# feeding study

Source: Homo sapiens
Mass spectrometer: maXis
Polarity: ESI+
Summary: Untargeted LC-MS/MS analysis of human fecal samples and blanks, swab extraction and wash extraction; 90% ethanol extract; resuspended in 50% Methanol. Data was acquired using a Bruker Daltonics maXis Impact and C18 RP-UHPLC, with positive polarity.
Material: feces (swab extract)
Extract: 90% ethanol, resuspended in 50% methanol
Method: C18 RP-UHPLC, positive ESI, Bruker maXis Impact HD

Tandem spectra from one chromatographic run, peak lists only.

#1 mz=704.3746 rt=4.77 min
343.1654|1000
591.3166|840
592.3193|372
344.1703|294
593.3293|224
458.2059|142
467.2393|137
466.2340|93
468.2495|80
469.2545|56
594.3336|47
459.2159|46
345.1741|36

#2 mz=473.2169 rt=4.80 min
301.1531|1000
302.1560|452
345.2172|223
123.0425|182
185.0947|176
209.0764|164
123.0797|160
199.1112|158
351.1917|142
97.0650|137
255.1207|135
273.1578|130
343.1631|129
197.0760|127
95.0490|125
163.1092|122
121.1004|120
217.0830|116
159.1167|115
181.0851|113
165.0897|108
207.0960|108
167.0705|105
131.0842|102
109.0645|100
157.0995|99
291.1371|99
193.0835|98
175.1102|92
223.0908|91
193.1183|89
213.0979|86
187.1116|85
121.0655|84
169.0871|82
229.1271|81

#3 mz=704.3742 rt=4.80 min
343.1644|1000
591.3157|862
592.3194|307
344.1680|232
467.2403|105
466.2320|100
458.2082|84
593.3245|74
459.2133|47
468.2442|31

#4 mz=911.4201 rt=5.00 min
439.2112|1000
455.2057|960
456.2093|338
440.2146|258
413.1951|179
457.2171|131
345.1690|107
247.0964|88
421.2000|72
95.0484|70
395.1844|67
169.0851|61
227.1061|61
437.1974|60
441.2216|49
353.1738|47
414.1992|43
379.1908|39
197.1161|39
411.2160|38
397.1994|37
361.1742|35
151.0738|34
245.1170|33
257.1526|32
367.1900|31
327.1581|30

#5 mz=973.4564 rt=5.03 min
517.2426|1000
439.2112|315
518.2449|300
397.2003|176
421.2010|169
245.1165|165
457.2225|164
415.2122|147
379.1900|143
351.1949|111
499.2326|103
393.2071|75
519.2501|66
455.2220|64
361.1790|63
440.2145|60
403.1906|57
249.1116|55
375.1972|52
343.1554|49
283.1330|49
185.0963|47
369.2041|47
398.2035|44
422.2041|41
459.2221|41
247.1309|41
246.1217|37
333.1834|36
380.1957|33
441.2181|32
500.2346|31
201.1278|31
325.1467|30

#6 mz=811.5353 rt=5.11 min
353.2485|1000
389.2689|680
369.2433|514
407.2800|480
371.2571|442
387.2545|362
354.2507|233
335.2354|167
390.2742|149
405.2589|128
370.2478|120
243.1365|104
343.1655|100
351.2257|100
388.2570|92
195.1025|89
481.2368|84
408.2840|83
357.1503|80
245.1515|77
333.2232|76
255.1186|75
271.1698|75
123.0411|73
183.0626|73
443.2259|73
163.0756|70
181.0821|70
372.2584|69
409.2177|68
323.2373|67
123.0797|65
211.0950|65
504.1738|64
137.0966|62
517.2571|62

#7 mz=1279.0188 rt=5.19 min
1279.0190|1000
1270.0098|127
1270.5026|115
1229.9830|91
279.1166|80
1271.0038|76
806.3164|75
1228.9856|68
1264.5266|56
251.1201|56
1229.4750|55
1271.5182|55
1269.5000|54
1230.4884|54
120.0804|52
159.0920|48
1265.0067|46
219.1469|45
1156.9647|44
889.3479|44
1256.5004|41
273.1205|41
1265.5284|38
388.1409|37
807.3126|37
1082.9155|35
1155.9480|35
1156.4716|35
392.1947|35
1266.0165|34
1243.4963|34
1213.9705|33
245.1301|33
216.1001|31
1221.4745|31
1215.4978|31

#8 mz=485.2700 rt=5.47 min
162.1129|1000
163.1162|118
426.1956|112
324.1646|47
427.1986|46
103.0393|41

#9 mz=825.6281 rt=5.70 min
373.2767|1000
355.2644|710
391.2859|469
371.2596|418
309.2595|399
374.2776|315
381.3171|229
356.2675|169
337.2552|155
399.3275|153
389.2734|128
372.2643|109
392.2874|96
310.2634|84
325.2536|79
400.3288|75
382.3203|69
123.0429|66
209.0804|62
123.0816|60
357.2768|58
439.2347|55
137.0588|54
435.2020|52
417.3383|50
255.1248|49
363.3086|48
338.2607|45
299.1409|44
195.0999|43
823.4568|42
455.2314|41
353.2526|40
435.2417|38
181.0847|38
437.2112|37

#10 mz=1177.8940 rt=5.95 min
357.2818|1000
358.2857|252
375.2917|151
785.5982|75
373.2762|58
339.2701|57
786.6027|47
376.2963|40
355.2650|35
359.2883|32

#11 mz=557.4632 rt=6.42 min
557.4637|1000
539.4490|179
521.4432|172
119.0866|168
123.0430|168
175.1489|147
197.0809|143
181.0845|113
295.1549|106
95.0860|106
161.1348|105
267.1228|100
195.1032|98
123.0817|95
137.0995|89
303.2350|88
473.3737|87
201.1641|85
145.1035|84
209.0819|83
109.1012|81
271.1194|79
415.3688|74
137.0590|74
265.1083|73
317.2533|70
329.1616|68
131.0885|68
237.1123|66
253.1092|65
173.1341|61
235.1352|61
107.0872|61
459.3527|60
295.1201|60
311.1512|59

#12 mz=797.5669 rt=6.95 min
355.2680|1000
795.5510|363
356.2715|304
353.2523|130
371.2624|88
389.2739|69
337.2565|64
761.5466|55
123.0424|52
797.5638|46
407.2824|40
357.2756|36
354.2567|35
253.1071|33
237.1113|33
245.1592|33
390.2789|32
137.0601|31
247.1705|31
762.5475|30

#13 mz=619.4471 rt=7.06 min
619.4475|1000
540.0143|108
477.9996|35
558.0223|34
323.2598|31
393.9753|29
123.0431|22
209.0795|21
123.0818|19
331.9572|17
476.0044|17
329.1616|17
323.1497|16
455.9916|15
415.9831|15
319.2303|15
255.1271|13
169.0885|13
541.0096|12
113.0609|12
137.0971|12
197.0825|12
181.0860|12
211.0947|11
269.1374|10
413.9802|10
115.0744|9
283.1201|9
307.1544|9
293.1396|9
137.0568|9
295.1553|9
351.9651|9
251.1283|9
195.1015|9
149.0611|9

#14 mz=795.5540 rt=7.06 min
795.5544|1000
355.2677|104
197.0831|46
137.0588|39
123.0429|28
209.0788|27
195.1028|24
251.1293|23
139.0755|22
97.0660|22
793.4131|19
137.0949|18
265.1064|17
111.0816|17
123.0813|16
415.1942|16
399.2058|16
323.1508|15
381.2002|15
397.1880|15
211.0980|15
237.1139|14
267.1249|14
341.1583|13
383.2152|13
441.2176|13
133.0864|12
253.1127|12
115.0780|12
169.0861|12
255.1234|12
431.1903|12
181.0862|12
193.0873|12
365.1621|11
179.0721|11

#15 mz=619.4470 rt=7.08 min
619.4466|1000
540.0125|100
477.9944|47
323.2611|30
558.0240|29
475.9984|25
393.9777|20
413.9819|18
195.1030|18
181.0842|17
123.0426|16
415.9795|15
455.9896|14
541.0171|14
331.9560|13
329.1622|13
113.0602|13
255.1260|13
137.0587|13
97.0655|12
179.0681|11
123.0816|11
169.0883|11
251.1289|10
283.1154|10
209.0825|9
351.9659|9
311.1494|9
323.1484|8
165.0925|8
377.2795|8
279.1259|7
223.0991|7
357.1573|7
313.1638|7
351.1812|7

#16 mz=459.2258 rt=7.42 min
457.3559|1000
123.0428|340
255.1223|297
197.0814|278
123.0816|272
181.0851|219
251.1270|174
137.0604|162
183.0662|151
139.0761|151
113.0614|144
137.0981|135
109.0648|133
195.1026|129
165.0520|127
97.0668|126
135.0804|124
269.1430|119
209.0805|111
151.0769|106
99.0448|98
179.1066|96
165.0921|93
121.1005|92
329.1620|92
109.1011|91
177.0904|91
140.0771|86
125.0964|83
153.0533|82
81.0725|80
161.1322|75
111.0451|75
169.0871|75
237.1092|70
95.0480|69

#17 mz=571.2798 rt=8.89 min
123.0423|1000
209.0802|587
197.0807|569
137.0584|491
123.0808|435
237.1122|433
329.1604|421
311.1492|420
181.0854|415
267.1245|338
195.1029|329
569.3036|325
325.1635|312
255.1235|303
179.0699|274
295.1536|266
251.1267|262
97.0646|261
109.1025|258
223.0925|258
341.1563|252
183.0640|250
193.0850|243
211.0962|241
251.0901|235
323.1467|229
283.1187|222
297.1334|221
179.1080|214
177.0904|205
139.0770|204
235.1339|202
253.1081|196
121.0625|192
568.5693|188
309.1334|185

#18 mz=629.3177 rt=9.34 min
329.1609|1000
123.0423|889
197.0782|645
137.0582|563
323.1474|558
195.1021|555
237.1132|539
211.0959|537
183.0651|527
341.1596|495
123.0812|484
209.0787|439
179.0684|406
221.1156|399
181.0842|389
255.1217|389
97.0663|385
295.1555|368
311.1510|368
309.1701|345
253.1070|314
627.3105|306
629.3171|283
309.1348|281
307.1490|276
253.1448|274
251.1261|272
325.1620|272
177.0906|263
267.1232|249
165.0531|246
193.0847|246
627.4991|239
293.1745|224
283.1162|223
179.1059|223

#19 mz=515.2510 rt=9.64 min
123.0415|1000
123.0811|741
181.0852|691
197.0804|688
209.0798|632
267.1222|601
237.1129|556
255.1227|547
137.0589|481
195.1003|460
513.2625|371
183.0641|351
311.1470|337
177.0898|335
165.0533|330
283.2637|305
253.1056|279
139.0752|265
512.5040|258
253.1425|253
256.2645|251
271.1180|245
269.1372|244
193.0849|236
97.0642|235
179.1064|227
137.0963|223
251.1275|211
295.1526|206
153.0918|203
325.1655|200
169.0884|189
515.2561|189
95.0856|182
249.1108|181
163.0742|179

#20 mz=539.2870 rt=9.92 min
282.2822|1000
123.0423|523
123.0805|479
195.1010|450
181.0836|428
237.1124|418
295.1540|384
209.0796|348
137.0587|323
283.2811|316
123.1169|312
223.0933|310
221.1178|289
193.0867|277
109.1016|272
235.1322|270
97.0644|243
295.1171|236
539.2945|233
177.0907|231
537.2631|230
121.1011|220
179.0695|219
95.0854|217
281.1391|217
251.1285|213
124.0854|206
293.1726|206
279.1577|205
293.1386|203
139.0750|200
255.1236|199
183.0660|197
197.0819|191
279.1237|190
351.1781|189

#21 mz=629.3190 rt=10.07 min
329.1594|1000
209.0798|716
137.0578|716
627.5413|706
123.0413|654
123.0814|607
325.1655|602
311.1472|559
295.1508|542
195.1002|518
97.0657|516
237.1113|512
197.0786|476
323.1490|466
193.0847|454
255.1204|385
181.0831|384
124.0861|366
137.0981|356
341.1598|338
253.1068|335
627.3303|311
267.1233|297
253.1411|290
179.0687|286
179.1061|277
327.1439|275
121.0630|275
113.0592|273
109.1013|267
629.3215|246
223.0964|243
163.0765|235
115.0750|233
367.1743|226
211.0943|217

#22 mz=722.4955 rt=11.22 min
495.2689|1000
551.3323|922
607.3940|850
663.4587|611
608.3987|396
552.3354|379
496.2726|320
664.4599|320
439.2064|206
685.4377|159
609.4010|93
123.0807|70
553.3403|69
665.4664|69
440.2066|56
497.2767|49
181.0851|49
383.1420|40
123.0430|39
195.1022|39
686.4448|34

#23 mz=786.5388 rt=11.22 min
124.0871|1000
607.3942|539
551.3335|466
663.4562|397
495.2680|334
664.4606|225
608.3986|184
552.3304|184
496.2719|123
125.0900|91
209.0805|73
123.0806|70
439.2017|70
123.0416|69
137.0571|67
425.2169|63
122.0975|63
255.1213|61
237.1107|57
99.0438|48
665.4634|46
195.1017|45
385.1878|44
369.1876|43
125.0605|43
251.1264|41
311.1445|38
387.2009|38
609.4136|36
181.0832|34
441.2149|34
197.1172|33
323.1548|33
179.1066|33
137.0993|32
481.2392|31

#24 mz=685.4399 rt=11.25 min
685.4395|1000
123.0824|114
195.0996|96
209.0785|90
137.0575|88
97.0664|85
329.1614|81
251.1284|79
181.0842|77
123.0413|70
124.0871|60
179.1039|56
137.0959|54
253.1062|54
237.1101|52
323.1506|49
193.1257|48
383.1707|46
197.0793|46
255.1187|46
183.0637|45
381.1879|45
113.0614|44
109.1015|44
369.1933|44
339.1431|44
267.1284|41
95.0873|40
121.1014|40
223.0952|39
99.0441|38
211.0948|38
397.1869|37
683.5881|36
387.2020|34
235.1307|34

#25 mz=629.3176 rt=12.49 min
329.1599|1000
123.0422|845
255.1219|600
181.0842|542
197.0779|539
137.0583|440
341.1596|428
223.0950|421
323.1478|388
209.0770|386
195.0999|382
295.1529|371
237.1109|320
283.1168|302
325.1651|287
313.1656|281
251.1240|281
235.1292|280
369.1898|274
629.3212|268
183.0643|267
267.1236|237
253.1064|231
327.1441|228
295.1174|223
193.0844|217
311.1472|212
210.0843|189
179.0708|188
627.3438|185
351.1801|180
627.3020|179
239.0944|178
367.1754|171
139.0718|164
309.1340|164

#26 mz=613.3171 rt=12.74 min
237.1103|1000
123.0421|877
181.0833|627
329.1584|592
137.0585|591
195.1001|582
311.1501|560
295.1533|553
209.0795|448
611.3382|419
341.1582|417
197.0796|375
323.1476|375
325.1644|356
613.3223|336
253.1042|329
610.3441|320
309.1714|312
255.1219|310
309.1318|309
313.1622|302
267.1244|293
179.1044|292
223.0968|283
193.0814|264
297.1335|247
183.0618|241
239.1275|241
345.1540|233
265.1403|229
253.1440|227
339.1396|227
283.1162|224
211.0944|222
307.1554|222
293.1367|220

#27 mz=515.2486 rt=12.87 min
123.0418|1000
209.0799|716
255.1213|643
181.0847|598
197.0791|549
195.0979|511
237.1111|480
251.1256|451
513.2666|435
137.0571|376
223.0940|351
253.1065|308
295.1533|276
267.1198|263
165.0551|253
193.0840|253
311.1485|237
253.1436|215
271.1164|210
283.1177|203
515.2505|195
177.0901|195
121.0614|186
211.0924|179
179.0681|174
341.1574|170
249.1095|169
325.1652|169
265.1091|159
329.1606|157
365.1948|147
281.1334|141
251.0909|138
239.0915|135
313.1605|133
125.0200|130

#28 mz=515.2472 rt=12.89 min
123.0418|1000
209.0805|580
237.1103|540
137.0585|506
255.1202|491
197.0787|486
181.0843|383
267.1209|340
195.0984|272
179.0671|271
221.1138|245
211.0924|205
513.2700|200
193.0852|196
253.1040|191
223.0961|177
311.1474|174
165.0536|169
351.1794|167
183.0627|163
513.2286|156
295.1520|147
325.1576|146
309.1690|146
251.1231|137
239.0890|136
269.1381|134
265.1049|128
253.1425|125
139.0732|123
323.1513|114
285.1280|113
513.3174|111
293.1740|109
239.1252|106
124.0432|104

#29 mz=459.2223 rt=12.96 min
123.0420|1000
183.0632|462
137.0568|425
197.0778|374
255.1204|367
195.0997|352
269.1376|342
237.1110|294
179.0665|294
329.1586|284
457.2477|222
325.1649|201
198.0810|197
238.1162|191
295.1519|189
457.3468|189
193.0850|179
267.1228|161
209.0820|160
457.2079|157
121.0620|154
253.1469|148
181.0879|142
253.1048|129
163.0736|127
221.1190|127
251.1269|116
211.0990|115
251.0880|110
235.1317|110
223.0909|108
373.2315|107
165.0525|104
125.0210|103
177.0860|103
121.1040|101

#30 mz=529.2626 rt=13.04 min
123.0416|1000
181.0836|664
209.0791|636
267.1218|534
137.0576|475
237.1096|372
197.0800|333
193.0829|323
255.1205|302
223.0943|276
529.2620|263
527.2767|256
179.0671|253
325.1622|226
195.0977|210
163.0736|202
211.0946|201
269.1390|201
210.0820|194
183.0656|190
179.1065|187
265.1072|185
271.1201|175
283.1165|174
207.0979|161
339.1793|158
311.1450|156
125.0206|155
121.0642|152
239.1267|147
339.1382|147
165.0520|145
221.0848|137
293.1380|133
139.0752|126
295.1499|123
